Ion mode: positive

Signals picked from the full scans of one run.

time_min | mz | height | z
16.16 | 682.633 | 2.7e1 | -
16.16 | 673.626 | 2.3e1 | -
16.16 | 504.454 | 2.2e1 | -
16.17 | 563.528 | 4.1e1 | -
16.17 | 535.495 | 3.4e1 | -
16.17 | 558.496 | 2.9e1 | -
16.17 | 629.574 | 2.8e1 | -
16.17 | 514.530 | 2.7e1 | -
16.17 | 509.487 | 2.3e1 | -
16.17 | 443.332 | 2.1e1 | -
16.17 | 707.476 | 1.3e1 | -
16.17 | 105.952 | 1.2e1 | -
16.17 | 531.372 | 1.1e1 | -
16.18 | 605.581 | 5.7e1 | -
16.18 | 560.509 | 5.3e1 | -
16.18 | 595.597 | 5.2e1 | -
16.18 | 614.543 | 4.6e1 | -
16.18 | 525.512 | 3.9e1 | -
16.18 | 651.645 | 3.7e1 | -
16.18 | 692.696 | 3.6e1 | -
16.18 | 575.527 | 3.4e1 | -
16.18 | 362.924 | 2.9e1 | -
16.18 | 507.475 | 1.7e1 | -
16.19 | 579.553 | 6.4e1 | -
16.19 | 630.583 | 5.6e1 | -
16.19 | 143.958 | 5.1e1 | -
16.19 | 512.509 | 4.7e1 | -
16.19 | 718.685 | 2.2e1 | -
16.19 | 802.764 | 1.1e1 | -
16.19 | 551.533 | 4.6e1 | -
16.19 | 617.572 | 3.8e1 | -
16.19 | 663.656 | 2.7e1 | -
16.19 | 301.288 | 2.4e1 | -
16.19 | 511.491 | 2.4e1 | -
16.19 | 499.505 | 2.0e1 | -
16.19 | 531.461 | 1.8e1 | -
16.19 | 472.480 | 1.2e1 | -
16.20 | 338.338 | 6.4e1 | -
16.20 | 646.608 | 5.6e1 | -
16.20 | 565.539 | 4.7e1 | -
16.20 | 603.550 | 4.0e1 | -
16.20 | 626.558 | 3.6e1 | -
16.20 | 527.535 | 2.6e1 | -
16.20 | 601.542 | 2.5e1 | -
16.20 | 533.462 | 2.2e1 | -
16.20 | 744.712 | 1.7e1 | -
16.20 | 483.470 | 1.6e1 | -
16.21 | 662.639 | 5.9e1 | -
16.21 | 658.615 | 5.3e1 | -
16.21 | 652.655 | 4.3e1 | -
16.21 | 140.989 | 3.5e1 | -
16.21 | 678.673 | 3.2e1 | -
16.21 | 531.364 | 1.4e1 | -
16.22 | 536.516 | 6.8e1 | -
16.22 | 600.548 | 4.3e1 | -
16.22 | 609.610 | 4.3e1 | -
16.22 | 496.488 | 3.9e1 | -
16.22 | 532.487 | 3.6e1 | -
16.22 | 320.303 | 3.3e1 | -
16.22 | 490.430 | 1.5e1 | -
16.22 | 683.608 | 1.2e1 | -
16.23 | 290.205 | 6.0e1 | -
16.23 | 355.278 | 1.8e1 | -
16.23 | 619.429 | 1.4e1 | -
16.24 | 567.553 | 5.2e1 | -
16.24 | 674.636 | 4.9e1 | -
16.24 | 506.455 | 3.9e1 | -
16.24 | 706.718 | 2.5e1 | -
16.24 | 602.554 | 6.4e1 | -
16.24 | 644.600 | 6.1e1 | -
16.24 | 579.558 | 5.5e1 | -
16.24 | 601.415 | 3.4e1 | -
16.24 | 569.579 | 3.1e1 | -
16.24 | 686.642 | 2.6e1 | -
16.24 | 634.862 | 2.1e1 | -
16.24 | 468.446 | 1.8e1 | -
16.25 | 522.494 | 6.3e1 | -
16.25 | 642.582 | 4.5e1 | -
16.25 | 686.653 | 3.8e1 | -
16.25 | 533.476 | 2.8e1 | -
16.25 | 143.068 | 2.5e1 | -
16.25 | 112.517 | 1.5e1 | -
16.25 | 617.416 | 1.2e1 | -
16.25 | 100.010 | 1.1e1 | -
16.26 | 638.647 | 6.3e1 | -
16.26 | 624.620 | 5.4e1 | -
16.26 | 668.606 | 2.7e1 | -
16.26 | 535.494 | 2.5e1 | -
16.26 | 626.543 | 2.1e1 | -
16.26 | 573.514 | 1.8e1 | -
16.27 | 510.497 | 5.7e1 | -
16.27 | 539.536 | 4.4e1 | -
16.27 | 496.481 | 4.2e1 | -
16.27 | 617.574 | 3.2e1 | -
16.27 | 527.518 | 3.0e1 | -
16.27 | 407.315 | 2.2e1 | -
16.27 | 145.949 | 2.1e1 | -
16.27 | 685.423 | 1.6e1 | -
16.27 | 515.527 | 1.0e1 | -
16.28 | 593.573 | 6.2e1 | -
16.28 | 662.653 | 4.9e1 | -
16.28 | 639.629 | 2.5e1 | -
16.28 | 634.875 | 2.4e1 | -
16.29 | 623.612 | 4.6e1 | -
16.29 | 577.544 | 3.8e1 | -
16.29 | 563.523 | 3.6e1 | -
16.29 | 542.550 | 3.0e1 | -
16.29 | 498.884 | 2.4e1 | -
16.29 | 186.981 | 2.2e1 | -
16.29 | 485.481 | 1.5e1 | -
16.29 | 838.809 | 1.5e1 | -
16.30 | 581.579 | 5.3e1 | -
16.30 | 674.646 | 5.2e1 | -
16.30 | 146.979 | 4.5e1 | -
16.30 | 484.487 | 3.3e1 | -
16.30 | 575.402 | 2.3e1 | -
16.30 | 509.491 | 2.2e1 | -
16.30 | 480.450 | 2.1e1 | -
16.30 | 698.634 | 2.1e1 | -
16.30 | 701.667 | 1.4e1 | -
16.30 | 610.614 | 6.4e1 | -
16.30 | 588.537 | 5.7e1 | -
16.30 | 540.537 | 5.1e1 | -
16.30 | 658.622 | 4.8e1 | -
16.30 | 718.702 | 2.3e1 | -
16.30 | 483.457 | 1.6e1 | -
16.31 | 630.591 | 5.9e1 | -
16.31 | 638.640 | 5.9e1 | -
16.31 | 635.626 | 4.4e1 | -
16.31 | 614.542 | 4.0e1 | -
16.31 | 589.547 | 3.6e1 | -
16.31 | 523.490 | 3.3e1 | -
16.31 | 728.697 | 2.4e1 | -
16.31 | 730.705 | 2.2e1 | -
16.31 | 643.601 | 2.1e1 | -
16.31 | 185.110 | 1.2e1 | -
16.32 | 319.289 | 2.1e1 | -
16.32 | 734.758 | 2.1e1 | -
16.32 | 504.440 | 1.7e1 | -
16.33 | 621.599 | 4.7e1 | -
16.33 | 631.600 | 4.6e1 | -
16.33 | 649.628 | 3.6e1 | -
16.33 | 575.522 | 3.2e1 | -
16.34 | 676.655 | 5.1e1 | -
16.34 | 567.555 | 4.5e1 | -
16.34 | 508.484 | 4.4e1 | -
16.34 | 145.959 | 2.8e1 | -
16.34 | 639.665 | 2.5e1 | -
16.34 | 530.448 | 1.9e1 | -
16.34 | 505.440 | 1.6e1 | -
16.34 | 170.097 | 1.1e1 | -
16.35 | 632.610 | 6.9e1 | 1
16.35 | 660.632 | 6.2e1 | -
16.35 | 652.643 | 5.0e1 | -
16.35 | 587.527 | 2.8e1 | -
16.35 | 140.994 | 2.8e1 | -
16.35 | 115.084 | 2.0e1 | -
16.35 | 653.664 | 1.9e1 | -
16.35 | 486.491 | 1.7e1 | -
16.35 | 602.554 | 6.6e1 | 1
16.35 | 508.477 | 4.7e1 | -
16.35 | 688.658 | 3.6e1 | -
16.35 | 651.659 | 3.2e1 | -
16.35 | 537.507 | 2.9e1 | -
16.35 | 478.432 | 1.7e1 | -
16.35 | 243.873 | 1.5e1 | -
16.35 | 707.698 | 1.1e1 | -
16.36 | 646.621 | 6.2e1 | -
16.36 | 662.642 | 4.8e1 | -
16.36 | 635.612 | 3.7e1 | -
16.36 | 362.921 | 3.5e1 | -
16.36 | 611.629 | 3.1e1 | -
16.36 | 584.599 | 2.7e1 | -
16.36 | 327.251 | 1.3e1 | -
16.36 | 754.703 | 1.1e1 | -
16.37 | 534.492 | 5.7e1 | -
16.37 | 583.589 | 4.4e1 | -
16.37 | 672.625 | 4.2e1 | -
16.37 | 609.610 | 4.0e1 | -
16.37 | 670.612 | 3.0e1 | -
16.38 | 548.514 | 5.9e1 | -
16.38 | 586.527 | 3.8e1 | -
16.38 | 663.662 | 3.2e1 | -
16.38 | 684.625 | 2.6e1 | -
16.38 | 598.504 | 2.1e1 | -
16.38 | 182.966 | 1.7e1 | -
16.39 | 664.659 | 5.1e1 | -
16.39 | 553.537 | 4.6e1 | -
16.39 | 441.330 | 4.3e1 | -
16.39 | 100.508 | 3.0e1 | -
16.39 | 102.087 | 1.6e1 | -
16.40 | 536.513 | 7.0e1 | -
16.40 | 496.484 | 4.0e1 | -
16.40 | 103.955 | 2.8e1 | -
16.40 | 573.501 | 2.4e1 | -
16.40 | 691.678 | 2.4e1 | -
16.40 | 506.469 | 2.3e1 | -
16.40 | 533.484 | 2.1e1 | -
16.40 | 657.608 | 1.7e1 | -
16.41 | 619.588 | 4.6e1 | -
16.41 | 628.577 | 4.0e1 | 1
16.41 | 666.664 | 3.2e1 | -
16.41 | 145.951 | 1.5e1 | -
16.41 | 453.773 | 1.1e1 | -
16.41 | 632.594 | 6.9e1 | 1
16.41 | 548.504 | 5.6e1 | -
16.41 | 621.605 | 4.3e1 | -
16.41 | 678.663 | 4.1e1 | -
16.41 | 623.625 | 3.3e1 | -
16.41 | 680.680 | 2.9e1 | -
16.41 | 706.687 | 2.1e1 | -
16.41 | 471.344 | 1.8e1 | -
16.41 | 669.594 | 1.7e1 | -
16.42 | 547.486 | 3.0e1 | -
16.42 | 686.633 | 2.9e1 | -
16.42 | 671.615 | 1.7e1 | -
16.43 | 487.351 | 2.8e1 | -
16.43 | 663.649 | 2.8e1 | -
16.43 | 675.644 | 2.3e1 | -
16.43 | 689.661 | 2.2e1 | -
16.43 | 530.819 | 1.9e1 | -
16.43 | 457.332 | 1.7e1 | -
16.44 | 362.926 | 3.9e1 | -
16.44 | 482.463 | 3.6e1 | 1
16.44 | 584.610 | 2.6e1 | -
16.44 | 337.332 | 1.8e1 | -
16.44 | 229.131 | 1.4e1 | -
16.45 | 526.521 | 5.9e1 | -
16.45 | 560.510 | 5.4e1 | -
16.45 | 581.580 | 5.2e1 | -
16.45 | 551.525 | 4.1e1 | -
16.45 | 631.588 | 3.4e1 | -
16.45 | 659.608 | 2.8e1 | -
16.45 | 338.332 | 2.7e1 | -
16.45 | 645.603 | 2.7e1 | -
16.45 | 687.641 | 2.5e1 | -
16.45 | 696.641 | 2.4e1 | -
16.45 | 105.953 | 1.6e1 | -
16.45 | 393.297 | 1.6e1 | -
16.45 | 731.710 | 1.2e1 | -
16.45 | 795.515 | 1.0e1 | -
16.46 | 584.507 | 3.9e1 | -
16.46 | 537.510 | 3.5e1 | -
16.46 | 184.984 | 2.9e1 | -
16.46 | 704.685 | 2.7e1 | -
16.46 | 639.632 | 2.6e1 | -
16.46 | 634.858 | 2.6e1 | -
16.46 | 407.327 | 2.0e1 | -
16.46 | 605.576 | 4.1e1 | -
16.46 | 496.473 | 3.8e1 | -
16.46 | 677.659 | 2.0e1 | -
16.46 | 186.142 | 1.8e1 | -
16.47 | 520.477 | 3.5e1 | -
16.47 | 563.517 | 3.4e1 | -
16.47 | 598.525 | 2.7e1 | -
16.47 | 545.467 | 2.6e1 | -
16.47 | 531.375 | 2.5e1 | -
16.47 | 518.458 | 2.5e1 | -
16.47 | 507.456 | 1.9e1 | -
16.47 | 182.963 | 1.5e1 | -
16.48 | 644.603 | 5.9e1 | -
16.48 | 661.625 | 2.2e1 | -
16.48 | 527.532 | 2.1e1 | -
16.48 | 478.431 | 1.6e1 | -
16.48 | 709.692 | 1.3e1 | -
16.49 | 548.510 | 5.9e1 | -
16.49 | 614.551 | 4.4e1 | -
16.49 | 689.654 | 1.9e1 | -
16.49 | 714.670 | 1.9e1 | -
16.49 | 186.981 | 1.3e1 | -
16.49 | 744.567 | 1.3e1 | -
16.50 | 555.548 | 3.0e1 | -
16.50 | 505.442 | 1.5e1 | -
16.51 | 593.578 | 5.0e1 | -
16.51 | 649.638 | 3.3e1 | -
16.51 | 506.461 | 2.8e1 | -
16.51 | 704.697 | 2.6e1 | -
16.51 | 401.939 | 2.3e1 | -
16.51 | 629.273 | 2.3e1 | -
16.51 | 480.454 | 2.0e1 | -
16.51 | 613.544 | 1.8e1 | -
16.51 | 608.279 | 1.5e1 | -
16.52 | 397.324 | 6.8e1 | -
16.52 | 678.679 | 4.5e1 | -
16.52 | 708.722 | 2.2e1 | -
16.52 | 544.471 | 2.2e1 | -
16.52 | 668.594 | 2.2e1 | -
16.52 | 575.389 | 2.1e1 | -
16.52 | 449.355 | 1.2e1 | -
16.52 | 662.650 | 5.3e1 | -
16.52 | 510.491 | 5.1e1 | -
16.52 | 593.567 | 5.0e1 | -
16.52 | 675.648 | 2.4e1 | -
16.52 | 734.756 | 2.3e1 | -
16.52 | 497.476 | 2.2e1 | -
16.52 | 605.883 | 1.4e1 | -
16.53 | 540.540 | 5.6e1 | -
16.53 | 634.880 | 2.4e1 | -
16.53 | 518.470 | 2.3e1 | -
16.53 | 470.466 | 1.9e1 | -
16.54 | 610.615 | 6.1e1 | -
16.54 | 584.595 | 3.1e1 | -
16.54 | 482.450 | 2.4e1 | -
16.54 | 641.568 | 1.7e1 | -
16.55 | 661.476 | 4.0e1 | -
16.55 | 551.531 | 3.3e1 | -
16.55 | 555.559 | 3.1e1 | -
16.55 | 700.650 | 3.0e1 | -
16.55 | 661.638 | 2.8e1 | -
16.55 | 511.489 | 2.1e1 | -
16.55 | 504.446 | 2.1e1 | -
16.55 | 170.092 | 1.3e1 | -
16.55 | 906.816 | 1.3e1 | -
16.56 | 648.629 | 6.5e1 | -
16.56 | 523.502 | 2.8e1 | -
16.56 | 326.873 | 2.3e1 | -
16.56 | 513.508 | 2.0e1 | -
16.56 | 726.675 | 1.8e1 | -
16.57 | 526.529 | 5.8e1 | -
16.57 | 650.641 | 5.5e1 | -
16.57 | 265.959 | 5.1e1 | -
16.57 | 508.474 | 4.5e1 | -
16.57 | 567.550 | 3.7e1 | -
16.57 | 573.510 | 2.2e1 | -
16.57 | 327.242 | 2.0e1 | -
16.57 | 545.487 | 1.5e1 | -
16.57 | 552.545 | 6.8e1 | 1
16.57 | 621.591 | 3.8e1 | -
16.57 | 498.896 | 3.7e1 | -
16.57 | 677.674 | 2.3e1 | -
16.58 | 638.639 | 6.1e1 | -
16.58 | 658.610 | 4.4e1 | -
16.58 | 413.261 | 4.2e1 | -
16.58 | 565.546 | 3.2e1 | -
16.58 | 186.147 | 1.9e1 | -
16.58 | 685.422 | 1.5e1 | -
16.58 | 171.145 | 1.1e1 | -
16.59 | 588.533 | 5.0e1 | -
16.59 | 617.447 | 4.6e1 | -
16.59 | 566.870 | 4.5e1 | -
16.59 | 624.643 | 4.4e1 | -
16.59 | 579.543 | 4.4e1 | -
16.59 | 652.659 | 3.5e1 | -
16.59 | 537.515 | 3.2e1 | -
16.59 | 563.527 | 3.2e1 | -
16.59 | 651.641 | 2.8e1 | -
16.59 | 547.485 | 1.9e1 | -
16.60 | 646.614 | 6.3e1 | -
16.60 | 630.588 | 5.8e1 | -
16.60 | 561.506 | 2.6e1 | -
16.60 | 640.564 | 1.8e1 | -
16.60 | 605.877 | 1.7e1 | -
16.61 | 487.362 | 2.8e1 | -
16.61 | 143.069 | 2.5e1 | -
16.61 | 457.331 | 1.9e1 | -
16.61 | 516.432 | 1.4e1 | -
16.61 | 384.338 | 1.1e1 | -
16.62 | 605.573 | 4.6e1 | -
16.62 | 544.478 | 3.5e1 | -
16.62 | 555.551 | 2.5e1 | -
16.62 | 492.438 | 1.9e1 | -
16.62 | 720.732 | 1.6e1 | -
16.62 | 243.938 | 1.3e1 | -
16.63 | 648.637 | 6.4e1 | -
16.63 | 651.663 | 2.7e1 | -
16.63 | 103.951 | 2.3e1 | -
16.63 | 537.903 | 1.8e1 | -
16.63 | 510.499 | 4.9e1 | -
16.63 | 583.593 | 4.7e1 | -
16.63 | 660.638 | 4.4e1 | -
16.63 | 678.676 | 3.5e1 | -
16.63 | 532.474 | 3.2e1 | -
16.63 | 702.858 | 3.0e1 | -
16.63 | 698.647 | 2.2e1 | -
16.63 | 663.640 | 2.2e1 | -
16.63 | 728.707 | 2.1e1 | -
16.63 | 464.413 | 1.5e1 | -
16.63 | 491.430 | 1.2e1 | -
16.64 | 550.527 | 7.0e1 | -
16.64 | 157.081 | 6.9e1 | -
16.64 | 581.566 | 4.4e1 | -
16.64 | 603.551 | 3.4e1 | -
16.64 | 498.499 | 2.7e1 | -
16.64 | 641.583 | 2.2e1 | -
16.65 | 496.475 | 3.9e1 | -
16.65 | 673.853 | 1.6e1 | -
16.65 | 495.464 | 1.5e1 | -
16.66 | 607.596 | 4.5e1 | -
16.66 | 567.566 | 4.3e1 | -
16.66 | 485.366 | 3.7e1 | -
16.66 | 612.168 | 3.6e1 | -
16.66 | 527.521 | 3.3e1 | -
16.66 | 626.545 | 2.7e1 | -
16.66 | 136.021 | 1.6e1 | -
16.66 | 703.679 | 1.5e1 | -
16.66 | 712.661 | 1.5e1 | -
16.67 | 548.504 | 5.1e1 | -
16.67 | 621.607 | 4.5e1 | -
16.67 | 623.627 | 4.2e1 | -
16.67 | 566.881 | 4.1e1 | -
